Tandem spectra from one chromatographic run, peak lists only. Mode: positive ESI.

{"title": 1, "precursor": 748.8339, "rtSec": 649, "ms2": [[226.9499,0.304],[430.9134,0.090],[677.4723,0.090],[709.3779,0.173],[724.8292,0.119],[725.1469,0.086],[725.5068,0.844],[725.8356,1.000],[726.1762,0.604],[726.5098,0.298],[726.8478,0.192],[744.8521,0.099],[745.1683,0.156],[745.5081,0.112]]}

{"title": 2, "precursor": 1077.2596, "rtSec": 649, "ms2": [[158.9642,0.087],[226.9511,0.420],[294.9423,0.053],[362.9274,0.159],[430.9174,0.111],[566.8909,0.079],[634.8833,0.055],[770.8478,0.133],[922.6348,0.037],[923.1857,0.037],[991.8587,0.042],[1047.7145,0.039],[1075.7200,0.392],[1077.2539,1.000]]}

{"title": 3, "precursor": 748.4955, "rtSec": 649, "ms2": [[226.9498,0.132],[430.9256,0.051],[474.9359,0.086],[724.8204,0.124],[725.1641,0.235],[725.4991,1.000],[725.8340,0.937],[726.1720,0.711],[726.5046,0.222],[726.8345,0.109],[744.4908,0.098],[744.8311,0.234],[745.1718,0.154],[745.5054,0.063]]}

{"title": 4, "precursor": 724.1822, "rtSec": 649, "ms2": [[351.2485,0.073],[389.2461,0.094],[420.8909,0.098],[447.2892,0.080],[545.3805,0.098],[685.4354,1.000],[686.4368,0.474],[699.9737,0.070],[706.4732,0.086],[709.8075,0.096],[720.7983,0.072],[721.4651,0.164],[721.5256,0.075],[722.5197,0.075]]}

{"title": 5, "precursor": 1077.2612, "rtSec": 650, "ms2": [[87.0427,0.044],[226.9503,0.443],[294.9371,0.057],[362.9279,0.082],[430.9162,0.082],[566.8890,0.051],[634.8760,0.044],[702.8629,0.057],[838.8469,0.050],[843.5278,0.048],[1047.7395,0.046],[1074.2534,0.068],[1075.7288,0.315],[1077.2513,1.000]]}

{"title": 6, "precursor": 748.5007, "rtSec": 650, "ms2": [[226.9497,0.136],[709.3705,0.062],[724.8204,0.151],[725.1528,0.066],[725.4969,0.863],[725.8312,1.000],[726.1636,0.562],[726.5012,0.218],[726.8453,0.120],[744.4927,0.253],[744.8413,0.276],[745.1638,0.145],[745.5067,0.156],[748.4924,0.078]]}

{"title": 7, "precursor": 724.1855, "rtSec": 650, "ms2": [[184.9760,0.100],[226.9527,0.236],[362.9260,0.143],[387.2405,0.104],[429.2934,0.096],[505.3459,0.120],[621.4208,0.122],[670.4402,0.104],[685.4315,1.000],[686.4387,0.422],[710.5776,0.096],[718.5148,0.163],[721.5259,0.116],[722.5081,0.128]]}

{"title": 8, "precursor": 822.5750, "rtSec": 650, "ms2": [[158.9626,0.148],[226.9496,0.332],[362.9230,0.071],[397.3085,0.055],[430.9099,0.119],[503.2761,0.054],[554.3609,0.060],[786.0186,0.055],[797.8519,0.060],[803.2159,0.137],[819.0432,0.055],[819.9037,0.063],[820.5693,0.077],[822.5666,1.000]]}

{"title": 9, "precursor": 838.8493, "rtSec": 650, "ms2": [[90.9758,0.046],[158.9638,0.361],[226.9502,1.000],[265.9640,0.052],[298.9699,0.066],[362.9249,0.285],[430.9135,0.198],[498.8991,0.055],[566.8891,0.183],[634.8677,0.058],[702.8581,0.114],[726.1677,0.057],[770.8420,0.057],[822.2375,0.048]]}

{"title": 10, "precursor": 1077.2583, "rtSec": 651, "ms2": [[90.9746,0.034],[158.9678,0.060],[200.9508,0.032],[226.9489,0.278],[235.1613,0.030],[265.9627,0.062],[362.9252,0.087],[430.9135,0.042],[770.8500,0.056],[838.8500,0.042],[1074.7504,0.043],[1075.2581,0.039],[1075.7240,0.145],[1077.2506,1.000]]}

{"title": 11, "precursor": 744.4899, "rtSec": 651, "ms2": [[150.1267,0.311],[226.9509,0.311],[430.9191,0.172],[469.9184,0.149],[724.8096,0.086],[724.9955,0.083],[725.1562,0.087],[725.4947,0.875],[725.8298,1.000],[726.1653,0.614],[726.5076,0.169],[726.8347,0.131],[742.4896,0.163],[744.4968,0.750]]}

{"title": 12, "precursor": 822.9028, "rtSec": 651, "ms2": [[158.9610,0.082],[226.9505,0.498],[362.9239,0.079],[364.2601,0.072],[429.2840,0.075],[430.9074,0.103],[754.9852,0.073],[792.0402,0.080],[799.2209,0.080],[803.5797,0.121],[820.5505,0.222],[820.9866,0.073],[821.0354,0.094],[822.9027,1.000]]}

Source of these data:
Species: Homo sapiens
MS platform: maXis
Preparation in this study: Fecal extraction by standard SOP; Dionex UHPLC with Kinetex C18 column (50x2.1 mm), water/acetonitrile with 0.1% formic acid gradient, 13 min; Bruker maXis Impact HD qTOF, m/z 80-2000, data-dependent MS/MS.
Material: feces
Dataset: Danone fermentation study
Tags: fecal, fermentation, fermented foods
Accession: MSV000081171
